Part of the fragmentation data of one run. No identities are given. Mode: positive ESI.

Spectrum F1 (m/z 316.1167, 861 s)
106.0413/62
118.0643/66
130.0600/92
143.0915/72
146.0598/439
150.0880/148
151.0387/74
153.0565/50
156.8846/51
158.0995/51
159.0930/51
164.0760/181
165.0668/104
167.0677/999
177.0478/54
187.0899/55
202.0868/115
209.0792/58
224.0722/60
270.0975/331
288.1285/205
298.1570/174

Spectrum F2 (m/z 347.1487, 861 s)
70.0684/239
86.0988/309
103.0514/242
131.0521/545
137.0607/999
151.0371/936
153.0659/736
205.1351/273
206.1140/273
213.0980/278
216.0916/280
223.1120/284
229.1581/288
235.0167/292
259.1633/307
273.1001/472
279.0938/556
290.1058/243
301.1594/620
311.1265/672
329.1218/345
329.1494/302

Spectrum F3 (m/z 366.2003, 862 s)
72.0846/41
120.0826/35
134.0936/268
135.0925/37
160.0523/41
161.1021/143
161.1105/41
162.0843/20
173.1126/21
195.1414/45
197.1179/90
199.0853/68
202.0865/91
225.1172/97
253.1115/525
320.1841/58
348.1787/30
348.2143/210
366.1964/999

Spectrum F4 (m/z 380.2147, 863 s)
120.0879/57
144.0757/62
148.0824/63
168.0590/224
181.0883/186
221.1224/51
233.1241/159
246.1049/54
246.1226/54
262.1607/84
264.1043/84
267.0974/127
267.1331/999
288.1935/235
302.1203/226
309.2002/91
362.1585/66
362.1744/99
362.2257/66

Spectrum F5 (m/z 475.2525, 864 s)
72.0851/50
86.0949/55
116.0719/63
120.0833/105
181.0550/40
219.1451/223
231.1214/45
236.0911/45
246.1293/46
247.1437/162
299.1130/95
325.1145/53
327.1253/53
339.1313/108
360.1792/70
360.2033/70
360.2234/84
362.1653/42
378.2108/129
411.1818/119
429.1926/46
475.2533/999

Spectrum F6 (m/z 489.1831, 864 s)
69.0714/94
70.0696/315
86.0978/365
116.0721/908
149.0568/184
164.0594/145
185.0312/51
185.0427/51
192.0633/156
194.0979/210
213.1290/220
231.1708/229
262.1025/122
311.1053/133
339.1086/208
342.1927/209
346.1329/210
346.2327/70
392.2004/298
489.1822/999

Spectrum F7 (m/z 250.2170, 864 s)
79.0528/31
106.0630/116
107.0721/208
118.0638/69
120.0766/155
132.0799/73
134.0949/80
145.0817/84
148.1134/137
162.1288/33
176.1364/31
193.0160/32
232.2042/999
250.2133/37

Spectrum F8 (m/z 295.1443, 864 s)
77.0412/74
86.0962/98
103.0580/128
126.0366/47
131.0607/48
132.0736/48
145.0811/85
146.0866/51
147.0909/560
151.0349/69
159.0912/283
160.1102/53
162.0869/71
166.0812/108
178.0642/56
205.0775/201
206.0807/81
209.1119/183
210.0947/41
249.1641/66
277.1709/210
295.1471/999

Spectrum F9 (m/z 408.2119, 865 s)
72.0824/660
86.0975/627
120.0802/445
144.0520/243
164.0693/173
192.0975/375
193.0621/282
201.1095/288
202.0161/385
248.1126/426
265.1868/220
267.0868/442
287.1907/172
305.1906/945
349.1919/253
355.1188/637
372.2087/391
390.1320/668
390.1661/534
390.1985/999
390.2157/935
408.2155/888

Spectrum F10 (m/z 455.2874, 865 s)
70.0648/245
86.0992/999
116.0685/220
136.0685/59
151.0362/125
152.0995/283
183.1508/741
199.1764/54
199.1886/216
205.0694/292
211.1366/519
226.0624/77
227.1332/690
227.1572/77
227.1754/192
229.1547/386
245.1858/120
259.0986/123
267.0723/167
295.1114/175
317.1432/91
340.2283/799

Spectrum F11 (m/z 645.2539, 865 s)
167.0662/280
189.0868/104
217.0869/111
235.1098/144
247.0927/148
267.1346/123
291.0941/129
328.1279/102
330.1105/325
339.1060/278
351.1091/141
371.1571/145
383.1490/368
401.1723/377
441.1527/869
461.1873/202
473.1536/123
473.1814/999
473.2022/369
538.2819/175
627.3140/354
645.2538/144

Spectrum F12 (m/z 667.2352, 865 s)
226.0836/26
241.0829/27
308.1600/15
329.0028/24
341.0149/57
353.2212/25
393.1358/26
411.1424/27
411.1545/53
427.1265/18
427.1437/27
442.1239/37
442.1562/101
443.1584/18
621.2704/11
637.2433/11
639.2042/33
649.2409/11
667.2382/999

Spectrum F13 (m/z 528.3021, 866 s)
86.1002/174
173.0909/273
197.1225/168
197.1328/113
203.1383/267
225.1228/111
225.1353/121
282.1554/157
298.1692/289
304.1677/93
304.1917/117
308.1515/644
326.1730/737
351.2020/651
353.1721/101
369.2075/193
379.1968/885
397.2070/981
482.2388/88
510.1550/181
510.2793/424
528.3016/999

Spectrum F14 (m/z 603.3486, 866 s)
70.0682/93
86.1001/57
148.0927/74
217.1336/426
228.1306/110
242.1537/178
243.1398/113
245.1295/553
260.1564/111
344.1966/255
349.1602/57
375.1969/89
421.1784/47
472.2387/83
472.2511/108
506.2974/86
559.2174/90
585.2016/55
585.2709/74
585.2972/55
590.2189/74
603.3529/999

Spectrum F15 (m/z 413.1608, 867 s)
70.0694/116
120.0802/125
121.0852/84
140.0515/135
167.0625/253
195.0483/106
195.0691/124
198.0859/142
211.0521/92
219.1527/84
220.0973/131
220.1486/141
238.0511/146
247.1374/89
248.1406/219
251.0735/80
332.1241/92
378.1160/295
395.1871/176
395.2849/126
396.2662/101
413.1622/999

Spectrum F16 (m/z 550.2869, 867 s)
70.0675/83
86.0977/415
116.0725/125
181.0966/180
199.1800/105
209.0926/195
213.1236/44
227.1774/44
229.1568/72
294.1794/512
322.1748/378
390.2408/41
407.2614/999
435.2585/832
437.1839/37
437.2124/41
532.2121/38
550.2854/147

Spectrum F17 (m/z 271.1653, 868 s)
56.0535/108
69.0725/158
70.0673/39
81.0751/58
84.0458/999
84.0840/32
86.0968/995
105.0716/35
129.0674/442
130.0812/78
141.0695/30
151.0393/31
160.1319/151
169.0799/55
169.1341/171
197.1299/884
197.1554/48
225.1361/51

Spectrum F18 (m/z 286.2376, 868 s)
55.0571/35
70.0675/89
81.0732/31
95.0856/58
137.0596/156
179.0680/192
250.2097/125
250.2270/86
268.1096/37
268.2243/999
286.2362/818

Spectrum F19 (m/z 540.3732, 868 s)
70.0655/33
72.0773/34
86.0987/220
116.0732/150
156.0567/100
169.1276/52
170.1101/78
185.1623/556
213.1582/783
229.1589/166
240.0935/62
261.0935/64
262.0407/129
267.2010/98
312.2247/999
326.2408/144
354.2351/38
397.3210/199
425.2880/41
425.3142/555
522.2010/137
540.3657/741

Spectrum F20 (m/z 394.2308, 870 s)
86.0992/32
140.0674/24
166.0496/26
182.0820/55
196.0886/72
196.1001/36
235.1402/21
249.1341/27
249.1521/24
249.1675/32
277.1146/43
277.1562/23
278.1022/23
281.1483/149
295.1629/607
376.1548/33
394.2267/999

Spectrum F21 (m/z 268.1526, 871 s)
59.0568/183
154.0492/959
196.0886/333
196.1015/999
222.1096/709
250.0904/752

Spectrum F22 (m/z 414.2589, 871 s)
70.0669/129
72.0823/82
86.0970/999
116.0668/198
144.1041/220
166.1264/149
184.1286/157
184.1419/79
188.0717/262
194.0726/81
195.0623/202
197.1325/81
203.1385/426
212.1277/309
221.1285/115
243.1656/316
267.1702/95
297.1610/67
297.1768/100
343.1574/179
355.1134/146
396.2871/250

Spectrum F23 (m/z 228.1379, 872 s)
55.0567/427
55.9370/64
70.0678/251
73.0665/255
86.0971/999
87.0972/60
101.0583/65
127.0455/48
128.1040/326
132.1016/259
145.9340/129
154.0612/80
155.1676/53
182.1123/145
200.1858/91

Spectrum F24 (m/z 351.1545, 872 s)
67.0601/52
70.0678/53
81.0376/85
103.0546/128
108.0438/66
120.0824/999
138.0966/111
153.0556/39
166.0846/204
166.0901/122
177.0525/42
305.0944/165
305.1954/166
311.1338/167
333.1614/115
351.1522/444

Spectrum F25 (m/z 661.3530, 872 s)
86.1047/91
136.0766/456
197.1345/411
213.1289/999
228.1316/295
277.1215/325
279.0749/327
303.1230/510
325.1042/352
328.2378/531
336.1657/807
359.1286/185
359.2262/370
394.2264/388
419.2415/400
502.2599/438
546.2413/457
661.3450/754

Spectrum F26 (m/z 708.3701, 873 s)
70.0688/32
120.0816/38
166.0855/68
187.1432/48
194.0506/33
215.1429/26
217.1325/52
228.1307/27
237.1200/36
245.1296/128
299.1801/81
360.1978/44
401.2345/35
426.2621/36
472.2422/25
525.2847/54
543.3097/27
593.2021/29
633.1440/59
690.2405/92
690.3737/46
708.3679/999

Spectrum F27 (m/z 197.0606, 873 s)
55.0551/30
65.0381/66
70.0669/240
79.0568/55
105.0698/126
115.0532/944
115.0673/132
141.0729/999
155.1184/102
169.1304/160

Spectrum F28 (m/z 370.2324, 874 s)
70.0656/290
86.1014/50
98.0616/999
126.0549/539
147.0443/65
165.0786/34
168.0977/69
183.1489/109
203.0575/114
211.1461/875
239.1454/165
247.0834/42
253.1137/43
253.1541/128
317.1395/48
352.2446/100
370.2279/103

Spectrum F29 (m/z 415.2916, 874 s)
70.0613/150
85.0824/55
86.0985/999
127.0471/135
138.1050/70
143.1266/537
151.0355/331
151.0518/294
171.1152/235
199.1778/169
204.1046/256
211.1505/695
215.1001/263
234.0248/183
239.1411/370
241.0961/371
241.1049/464
245.1887/609
255.1092/286
257.0480/192
397.1489/596
397.1813/358

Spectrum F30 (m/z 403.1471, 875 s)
86.0975/81
115.0582/65
155.0710/87
160.0509/284
167.0698/79
175.0751/492
188.1145/119
201.0566/117
216.0913/121
219.0611/122
219.0705/64
231.0611/145
241.0805/101
242.0755/81
244.0971/999
269.0804/128
272.0983/57
297.0980/60
313.1218/146
385.0851/136
385.1419/85
403.1487/833

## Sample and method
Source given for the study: vinegar
MS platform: Agilent 5977B,  TripleTOF5600
Sample: material: commercial vinegar
Dataset: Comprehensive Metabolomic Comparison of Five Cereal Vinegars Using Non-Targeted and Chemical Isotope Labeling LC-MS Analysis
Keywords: GC-MS, LC-MS
